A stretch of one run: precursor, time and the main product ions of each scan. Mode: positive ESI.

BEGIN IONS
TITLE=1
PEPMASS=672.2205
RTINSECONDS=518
167.0540 82
225.0405 49
227.0374 21
239.0910 48
240.0959 22
261.2197 31
285.0078 24
299.0619 22
301.0581 21
313.2731 23
355.0687 23
357.0674 25
359.0273 66
360.0269 55
361.0251 100
362.0239 33
573.4859 44
575.5059 22
END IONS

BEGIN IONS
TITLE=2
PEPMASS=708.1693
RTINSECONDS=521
223.0603 14
224.0620 11
225.0529 12
285.0083 9
299.0582 20
300.0582 14
301.0585 20
302.0568 11
355.0694 16
356.0690 16
357.0663 25
358.0684 19
359.0237 10
360.0256 9
361.0271 15
362.0219 6
374.0992 7
708.1682 100
END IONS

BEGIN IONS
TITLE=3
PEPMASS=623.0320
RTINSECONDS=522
287.9460 5
289.9407 6
331.9517 10
351.9594 9
353.9560 6
373.9633 6
393.9692 22
413.9761 15
415.9697 15
455.9864 21
457.9853 6
475.9946 24
477.9890 39
478.9887 6
540.0059 93
541.0072 12
558.0163 32
623.0315 100
END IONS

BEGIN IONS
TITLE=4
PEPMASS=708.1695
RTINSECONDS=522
223.0625 14
224.0618 11
225.0575 10
286.0100 8
299.0569 23
300.0617 21
301.0605 14
302.0557 9
355.0678 15
356.0674 18
357.0704 31
358.0662 22
359.0292 9
360.0286 8
361.0306 14
362.0247 14
431.0864 8
708.1696 100
END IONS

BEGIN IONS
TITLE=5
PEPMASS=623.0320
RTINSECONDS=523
289.9427 7
291.9342 5
331.9530 11
351.9593 10
353.9557 5
393.9696 26
395.9658 5
413.9755 20
415.9734 15
455.9879 19
457.9821 7
475.9922 26
477.9889 40
478.9860 5
540.0060 100
541.0067 13
558.0151 32
623.0322 94
END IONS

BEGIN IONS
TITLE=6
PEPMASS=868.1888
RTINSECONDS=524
147.1161 8
149.0472 7
167.0531 16
184.0672 9
225.0438 8
240.0933 9
299.0605 13
344.9786 10
591.2613 100
592.2581 27
593.2790 10
594.9294 43
595.9468 11
596.9335 10
608.9876 11
654.9001 8
654.9404 9
684.0176 12
END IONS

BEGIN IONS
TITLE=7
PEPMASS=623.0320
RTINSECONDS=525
289.9412 6
290.9252 6
331.9552 12
351.9585 9
353.9558 5
393.9695 23
395.9655 5
413.9770 15
415.9715 12
455.9873 24
457.9833 5
475.9937 23
477.9882 41
478.9829 6
540.0059 99
541.0086 14
558.0191 33
623.0333 100
END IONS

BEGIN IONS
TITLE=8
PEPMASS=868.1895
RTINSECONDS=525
125.1344 6
147.0729 5
167.0555 9
205.1216 5
283.0176 7
288.0801 5
478.9533 7
575.5129 6
591.2607 100
592.2606 46
593.2751 13
594.9305 11
595.9424 9
596.9547 9
669.9567 7
670.9553 6
709.1369 5
805.0512 7
END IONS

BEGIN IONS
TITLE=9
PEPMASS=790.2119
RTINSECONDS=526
111.0398 6
167.0539 9
184.0713 100
185.0735 6
198.9708 13
201.1091 12
239.0879 6
313.2357 45
313.2696 10
314.2349 6
335.2560 7
401.2141 15
481.2743 10
573.4882 13
574.4962 7
575.5007 5
577.5182 7
681.3806 6
END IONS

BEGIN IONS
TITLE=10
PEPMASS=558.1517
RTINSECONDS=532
224.0587 9
225.0591 19
226.0421 16
227.0391 25
283.0336 7
285.0095 12
286.0076 9
287.0080 16
299.0669 8
300.0635 16
301.0636 25
302.0593 7
305.0229 7
357.0697 11
358.0710 10
359.0588 7
362.0213 7
558.1539 100
END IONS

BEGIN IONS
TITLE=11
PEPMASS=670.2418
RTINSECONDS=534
149.0424 15
167.0532 90
168.0533 17
225.0421 40
237.0789 15
239.0926 100
240.0929 23
285.0096 24
299.0609 54
300.0622 18
355.0696 47
356.0720 18
359.0254 25
400.9853 16
418.9921 47
419.9968 31
420.9951 14
573.4873 17
END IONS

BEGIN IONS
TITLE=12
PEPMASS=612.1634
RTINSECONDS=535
167.0517 4
223.0613 65
224.0625 14
225.0405 58
226.0416 8
227.0379 4
281.0497 11
285.0075 17
286.0092 4
297.0795 7
299.0605 100
300.0609 27
301.0572 13
303.0168 6
355.0681 52
356.0692 18
357.0669 10
373.0794 6
END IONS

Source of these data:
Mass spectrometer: maXis
Sample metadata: run type: blank; method: C18 reversed phase LC, maXis Q-TOF, ESI positive
Project: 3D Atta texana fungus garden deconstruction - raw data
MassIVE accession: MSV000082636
